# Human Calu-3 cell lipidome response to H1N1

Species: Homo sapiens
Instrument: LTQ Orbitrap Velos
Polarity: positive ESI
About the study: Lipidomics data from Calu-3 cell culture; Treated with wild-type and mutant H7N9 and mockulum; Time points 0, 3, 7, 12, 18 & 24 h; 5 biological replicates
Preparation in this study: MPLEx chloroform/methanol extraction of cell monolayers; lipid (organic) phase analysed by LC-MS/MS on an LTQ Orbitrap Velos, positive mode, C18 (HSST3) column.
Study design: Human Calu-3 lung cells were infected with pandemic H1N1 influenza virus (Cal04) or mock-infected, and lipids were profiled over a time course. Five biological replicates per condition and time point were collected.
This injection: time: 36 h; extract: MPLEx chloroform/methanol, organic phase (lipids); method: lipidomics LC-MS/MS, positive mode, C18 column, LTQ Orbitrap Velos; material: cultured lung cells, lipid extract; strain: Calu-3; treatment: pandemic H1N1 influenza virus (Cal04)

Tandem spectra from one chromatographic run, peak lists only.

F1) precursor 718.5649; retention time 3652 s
mz | 183.9854 | 450.4680 | 478.2853 | 489.2420 | 523.8683 | 545.4226 | 566.2549 | 595.4613 | 701.0181
Relative | 100 | 3 | 4 | 3 | 2 | 8 | 3 | 3 | 9

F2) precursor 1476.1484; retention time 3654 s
mz | 392.3172 | 604.5319 | 605.6547 | 730.6541 | 744.5798 | 746.6731 | 760.8296 | 772.7662 | 997.0099 | 1458.0137
Relative | 9 | 6 | 100 | 34 | 27 | 60 | 7 | 8 | 25 | 6

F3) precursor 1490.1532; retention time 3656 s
mz | 619.6663 | 718.7266 | 720.7024 | 744.6116 | 746.7235 | 758.7548 | 760.7015 | 772.7443 | 786.7142 | 1431.1731
Relative | 43 | 55 | 11 | 72 | 100 | 28 | 66 | 41 | 11 | 13

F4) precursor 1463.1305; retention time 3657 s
mz | 392.2864 | 393.2441 | 590.7007 | 591.6796 | 730.6803 | 731.6814 | 732.6244 | 733.7358 | 982.8988 | 983.8859
Relative | 35 | 28 | 15 | 15 | 42 | 100 | 81 | 29 | 23 | 25

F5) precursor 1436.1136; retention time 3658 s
mz | 565.5577 | 692.7570 | 705.6930 | 706.7022 | 730.4147 | 731.4829 | 732.6627 | 746.9315 | 1166.2211 | 1417.8882
Relative | 53 | 32 | 63 | 100 | 44 | 29 | 71 | 51 | 26 | 42

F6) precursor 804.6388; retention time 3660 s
mz | 124.9983 | 164.0057 | 184.0705 | 185.0740 | 186.0748 | 322.3423 | 385.2679 | 420.3176 | 663.5558 | 761.5322
Relative | 2 | 3 | 100 | 19 | 7 | 3 | 21 | 6 | 2 | 3

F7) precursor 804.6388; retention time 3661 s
mz | 184.0991 | 385.3493 | 414.4532 | 420.3701 | 624.6765 | 642.8923 | 663.6857 | 681.7310 | 761.6633 | 786.6895
Relative | 23 | 25 | 4 | 100 | 4 | 4 | 4 | 5 | 14 | 30

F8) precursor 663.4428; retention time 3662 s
mz | 439.1967 | 495.2584 | 551.3195 | 607.3813
Relative | 18 | 100 | 51 | 10

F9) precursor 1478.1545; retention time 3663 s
mz | 706.6003 | 718.7122 | 720.5377 | 732.7318 | 734.6554 | 746.7004 | 747.6867 | 758.8722 | 760.6844 | 772.7496
Relative | 31 | 45 | 24 | 31 | 25 | 75 | 30 | 25 | 100 | 32

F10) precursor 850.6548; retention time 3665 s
mz | 184.0294 | 186.1502 | 483.4133 | 508.4745 | 540.6019 | 668.0369 | 790.9031 | 791.7706 | 807.2960 | 832.7728
Relative | 100 | 2 | 2 | 2 | 2 | 5 | 6 | 20 | 4 | 3

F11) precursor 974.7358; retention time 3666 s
mz | 344.0449 | 387.2176 | 645.2981 | 649.7372 | 651.7273 | 658.7442 | 669.2727 | 812.0219 | 827.4297 | 859.9210
Relative | 63 | 57 | 56 | 77 | 76 | 84 | 54 | 72 | 55 | 100

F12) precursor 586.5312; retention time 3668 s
mz | 165.1212 | 172.9902 | 193.8712 | 298.9839 | 313.2692 | 405.0554 | 418.6765 | 460.3621 | 551.4943 | 574.6463
Relative | 7 | 6 | 7 | 7 | 100 | 7 | 7 | 8 | 18 | 7

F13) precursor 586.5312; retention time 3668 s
mz | 221.0969 | 264.1223 | 417.2213 | 435.1005 | 444.3143 | 452.3501 | 495.4688 | 503.5778 | 567.6501 | 569.6307
Relative | 42 | 53 | 100 | 39 | 48 | 43 | 70 | 75 | 51 | 60

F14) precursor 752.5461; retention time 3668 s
mz | 120.9645 | 135.1150 | 164.0061 | 184.0706 | 307.2952 | 361.2688 | 441.2316 | 589.5470 | 611.5286 | 709.5043
Relative | 63 | 14 | 100 | 32 | 40 | 22 | 29 | 31 | 29 | 94

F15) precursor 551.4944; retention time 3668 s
mz | 95.0843 | 97.0999 | 109.0997 | 111.1154 | 123.1151 | 137.1305 | 151.1460 | 221.2232 | 239.2331 | 551.4945
Relative | 100 | 28 | 63 | 6 | 31 | 11 | 4 | 4 | 13 | 23

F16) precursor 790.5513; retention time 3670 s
mz | 184.0660 | 186.0719 | 354.3151 | 364.9565 | 490.4918 | 537.5869 | 606.8470 | 701.7877 | 733.7686 | 790.5397
Relative | 91 | 16 | 19 | 13 | 19 | 15 | 20 | 18 | 38 | 100

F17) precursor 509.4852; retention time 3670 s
mz | 95.0843 | 97.0999 | 99.1155 | 109.0997 | 111.1153 | 123.1152 | 137.1306 | 211.2022 | 269.2431 | 509.4861
Relative | 60 | 36 | 18 | 55 | 24 | 34 | 18 | 64 | 32 | 100

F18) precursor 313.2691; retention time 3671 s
mz | 95.0843 | 97.0999 | 103.0739 | 109.0997 | 111.1154 | 123.1152 | 137.1305 | 239.2332 | 257.2437 | 313.2691
Relative | 12 | 4 | 2 | 8 | 1 | 4 | 2 | 4 | 13 | 100

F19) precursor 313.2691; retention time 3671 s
mz | 81.0944 | 95.1339 | 97.1205 | 109.0483 | 123.1179 | 139.1020 | 151.1086 | 221.1277 | 239.2347 | 257.2892
Relative | 15 | 24 | 7 | 21 | 24 | 5 | 8 | 10 | 89 | 100

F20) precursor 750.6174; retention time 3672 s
mz | 184.1203 | 185.0897 | 186.1112 | 474.6926 | 603.8198 | 604.7737 | 625.7927 | 626.6517 | 627.6188 | 735.4683
Relative | 100 | 28 | 10 | 5 | 5 | 5 | 6 | 8 | 7 | 5

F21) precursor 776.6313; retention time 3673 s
mz | 124.9982 | 184.0708 | 185.0744 | 186.0751 | 652.5916
Relative | 3 | 100 | 23 | 11 | 5

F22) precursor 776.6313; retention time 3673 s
mz | 184.0102 | 185.0169 | 186.0386 | 591.6390 | 652.6562 | 733.5732
Relative | 100 | 26 | 14 | 3 | 32 | 4

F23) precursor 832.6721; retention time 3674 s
mz | 184.0705 | 185.0745 | 186.0739
Relative | 100 | 7 | 2

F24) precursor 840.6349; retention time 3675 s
mz | 184.1273 | 489.4776 | 517.3574 | 591.4841 | 670.6388 | 706.8583 | 717.4520 | 743.4486 | 797.7189 | 818.7515
Relative | 100 | 6 | 12 | 4 | 4 | 5 | 4 | 5 | 4 | 7

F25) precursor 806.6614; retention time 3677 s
mz | 95.0843 | 119.0840 | 121.0993 | 184.0705 | 185.0747 | 348.3576 | 361.2692 | 389.3003 | 415.3138 | 446.3328
Relative | 9 | 11 | 10 | 100 | 12 | 12 | 37 | 15 | 28 | 14

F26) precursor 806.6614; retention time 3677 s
mz | 392.3347 | 415.3537 | 418.4305 | 446.3933 | 465.1062 | 504.5128 | 626.8583 | 665.6974 | 747.5348 | 788.6288
Relative | 30 | 19 | 10 | 100 | 9 | 7 | 8 | 56 | 7 | 16

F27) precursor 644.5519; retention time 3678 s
mz | 305.2585 | 347.1514 | 362.4289 | 459.4241 | 477.4755 | 546.4910 | 581.1268 | 584.7415 | 626.7325 | 627.6030
Relative | 24 | 9 | 20 | 8 | 15 | 20 | 17 | 9 | 100 | 37

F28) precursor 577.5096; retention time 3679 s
mz | 95.0843 | 97.0999 | 109.0997 | 111.1153 | 121.0995 | 123.1151 | 135.1149 | 239.2332 | 265.2487 | 577.5103
Relative | 48 | 23 | 34 | 8 | 14 | 18 | 13 | 12 | 19 | 100

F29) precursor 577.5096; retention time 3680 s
mz | 139.1307 | 140.9806 | 205.2479 | 247.2192 | 247.9411 | 265.2598 | 297.1996 | 319.2546 | 321.3414 | 559.6943
Relative | 8 | 7 | 9 | 14 | 7 | 100 | 16 | 13 | 10 | 27

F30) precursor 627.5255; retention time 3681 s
mz | 159.1146 | 185.1298 | 199.1453 | 213.1607 | 227.1761 | 269.2227 | 283.2381 | 293.2226 | 311.2326 | 627.5242
Relative | 21 | 19 | 20 | 23 | 26 | 34 | 21 | 53 | 100 | 22

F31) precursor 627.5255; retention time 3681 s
mz | 264.2745 | 269.2224 | 293.2888 | 311.2338 | 339.2462 | 341.3581 | 387.3995 | 519.6028 | 553.5119 | 609.6898
Relative | 17 | 17 | 39 | 100 | 25 | 48 | 26 | 15 | 18 | 47

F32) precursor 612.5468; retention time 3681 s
mz | 110.1046 | 167.0698 | 264.2647 | 265.2679 | 333.3171 | 356.0619 | 358.0586
Relative | 2 | 2 | 100 | 66 | 2 | 3 | 3

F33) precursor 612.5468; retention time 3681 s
mz | 264.2398 | 265.2805 | 314.2543 | 339.2958 | 340.3217 | 357.0438 | 358.1046 | 578.6321 | 595.5378 | 596.6569
Relative | 100 | 69 | 4 | 9 | 12 | 3 | 3 | 22 | 11 | 23

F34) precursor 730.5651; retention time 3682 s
mz | 95.0843 | 97.0999 | 121.0995 | 135.1150 | 265.2488 | 294.3114 | 339.2845 | 364.2557 | 367.3154 | 392.2869
Relative | 3 | 3 | 3 | 3 | 3 | 7 | 100 | 3 | 18 | 17

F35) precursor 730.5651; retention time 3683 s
mz | 339.3087 | 364.2610 | 367.3649 | 392.3225 | 712.6206
Relative | 21 | 14 | 5 | 100 | 15

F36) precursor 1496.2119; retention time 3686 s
mz | 721.6564 | 746.6972 | 747.6990 | 748.6919 | 749.6909 | 750.6906 | 762.6654 | 774.8436 | 775.7734 | 931.7471
Relative | 3 | 11 | 13 | 100 | 18 | 3 | 15 | 3 | 3 | 10

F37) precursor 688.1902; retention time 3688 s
mz | 149.0429 | 221.0813 | 343.0107 | 357.0630 | 359.0290 | 360.0237 | 361.0215 | 362.0218 | 363.0190 | 431.0800
Relative | 45 | 35 | 67 | 69 | 32 | 33 | 100 | 35 | 41 | 37

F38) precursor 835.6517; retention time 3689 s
mz | 146.9797 | 612.5983 | 630.6075 | 652.5912 | 776.5813 | 835.6577
Relative | 12 | 3 | 2 | 100 | 32 | 3

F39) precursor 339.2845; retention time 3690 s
mz | 93.0687 | 95.0844 | 97.1000 | 107.0842 | 109.0998 | 111.1155 | 121.0996 | 135.1150 | 149.1305 | 339.2847
Relative | 38 | 100 | 77 | 37 | 63 | 21 | 78 | 63 | 27 | 59

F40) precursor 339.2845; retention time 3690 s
mz | 109.1021 | 111.1059 | 121.1286 | 135.1346 | 137.0341 | 151.1789 | 163.1860 | 165.1929 | 247.2820 | 265.2100
Relative | 10 | 22 | 16 | 22 | 12 | 11 | 10 | 16 | 92 | 100

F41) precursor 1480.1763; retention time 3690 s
mz | 720.7833 | 732.0575 | 732.7474 | 734.6688 | 746.6125 | 748.7335 | 760.8934 | 773.7720 | 774.7743 | 775.7391
Relative | 22 | 18 | 24 | 16 | 39 | 100 | 23 | 13 | 43 | 13

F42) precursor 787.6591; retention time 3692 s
mz | 184.0710 | 198.1889 | 227.9393 | 464.7168 | 475.3385 | 519.4583 | 531.6241 | 728.6423 | 778.4728 | 779.2324
Relative | 100 | 15 | 6 | 3 | 5 | 4 | 12 | 18 | 12 | 11

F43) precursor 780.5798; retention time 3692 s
mz | 93.0686 | 95.0844 | 119.0839 | 121.0994 | 133.0993 | 203.1765 | 322.3416 | 361.2686 | 389.2995 | 420.3178
Relative | 10 | 14 | 18 | 13 | 15 | 20 | 33 | 100 | 43 | 41

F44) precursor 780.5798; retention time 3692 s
mz | 361.2704 | 389.3411 | 392.2589 | 420.3070 | 639.6685 | 721.5698 | 737.5571 | 762.6770
Relative | 17 | 7 | 15 | 100 | 2 | 3 | 4 | 22

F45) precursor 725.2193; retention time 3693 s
mz | 379.4264 | 397.3112 | 578.7847 | 579.7115 | 600.5815 | 601.8452 | 610.3348 | 651.6676 | 676.1569 | 712.1635
Relative | 62 | 42 | 56 | 76 | 100 | 64 | 61 | 94 | 23 | 25

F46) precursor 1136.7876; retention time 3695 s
mz | 367.1825 | 572.9504 | 585.1132 | 618.7003 | 632.5397 | 812.1407 | 826.8783 | 1053.9529 | 1118.5212 | 1119.8230
Relative | 76 | 79 | 69 | 57 | 69 | 100 | 74 | 62 | 81 | 81

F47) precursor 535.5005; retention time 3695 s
mz | 95.0843 | 97.1000 | 109.0998 | 111.1153 | 121.0997 | 123.1152 | 135.1148 | 219.2074 | 237.2176 | 535.5063
Relative | 64 | 100 | 46 | 50 | 54 | 42 | 47 | 33 | 52 | 52

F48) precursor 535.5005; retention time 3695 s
mz | 177.1732 | 325.2226 | 430.6605 | 444.6559 | 467.5167 | 473.1429 | 509.5943 | 517.9935 | 526.9443
Relative | 100 | 93 | 19 | 31 | 91 | 18 | 61 | 30 | 49

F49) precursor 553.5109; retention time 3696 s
mz | 95.0847 | 97.1001 | 109.0997 | 123.1156 | 135.1140 | 219.2067 | 237.2178 | 285.2389 | 311.2550 | 535.5505
Relative | 54 | 74 | 52 | 43 | 39 | 52 | 48 | 43 | 100 | 33

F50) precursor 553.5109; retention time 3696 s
mz | 185.0880 | 257.2291 | 289.1902 | 297.2604 | 365.1869 | 400.9946 | 497.4730 | 533.0645 | 535.2831 | 539.9641
Relative | 16 | 34 | 50 | 26 | 49 | 41 | 100 | 23 | 51 | 27

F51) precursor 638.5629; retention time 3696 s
mz | 283.2590 | 310.3059 | 311.2896 | 339.2852 | 353.3467 | 354.3554 | 371.3581 | 372.3610 | 620.6086
Relative | 100 | 8 | 96 | 3 | 2 | 3 | 4 | 5 | 3

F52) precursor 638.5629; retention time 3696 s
mz | 283.1671 | 311.2526 | 328.2929 | 356.4013 | 582.3616 | 620.7123
Relative | 81 | 100 | 3 | 4 | 3 | 14

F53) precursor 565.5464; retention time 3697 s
mz | 95.0844 | 97.1000 | 109.0997 | 123.1153 | 281.2910 | 282.2753 | 299.3024 | 309.3228 | 310.3060 | 327.3325
Relative | 27 | 13 | 19 | 10 | 15 | 100 | 9 | 14 | 99 | 10

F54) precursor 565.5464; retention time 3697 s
mz | 126.9116 | 141.1257 | 151.1923 | 169.1679 | 197.2393 | 239.2442 | 281.3416 | 297.3214 | 308.7626 | 537.3611
Relative | 18 | 61 | 9 | 100 | 44 | 40 | 35 | 73 | 38 | 21

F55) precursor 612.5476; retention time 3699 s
mz | 264.2783 | 274.9187 | 284.2422 | 294.2616 | 391.0659 | 434.3692 | 483.4738 | 496.4571 | 537.7385 | 600.2267
Relative | 100 | 6 | 18 | 7 | 6 | 6 | 7 | 12 | 7 | 52

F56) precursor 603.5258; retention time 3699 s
mz | 95.0844 | 97.1000 | 109.0999 | 121.0996 | 123.1153 | 135.1150 | 149.1305 | 247.2387 | 265.2491 | 603.5261
Relative | 49 | 28 | 33 | 29 | 16 | 30 | 17 | 14 | 31 | 100

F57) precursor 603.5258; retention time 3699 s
mz | 149.0610 | 247.2460 | 263.1778 | 265.1933 | 303.3651 | 321.2721 | 339.3330 | 529.6035 | 530.4841 | 547.5757
Relative | 5 | 16 | 6 | 100 | 7 | 21 | 23 | 23 | 7 | 12

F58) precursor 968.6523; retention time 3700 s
mz | 626.8457 | 628.7930 | 644.7416 | 686.5244 | 700.7737 | 713.5615 | 869.7406 | 873.8738 | 908.4937 | 966.2024
Relative | 100 | 56 | 42 | 39 | 49 | 47 | 77 | 61 | 55 | 41

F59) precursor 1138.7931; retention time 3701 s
mz | 633.6573 | 749.5195 | 751.6104 | 779.1978 | 820.9263 | 854.5240 | 1051.6597 | 1079.3239 | 1120.8180 | 1122.1003
Relative | 11 | 13 | 14 | 16 | 15 | 16 | 16 | 12 | 100 | 20

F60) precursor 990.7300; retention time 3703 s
mz | 389.9869 | 425.8889 | 648.7887 | 810.7255 | 815.6476 | 867.5192 | 931.5837 | 932.7478 | 972.9045 | 973.8419
Relative | 6 | 14 | 32 | 7 | 7 | 9 | 7 | 32 | 100 | 9
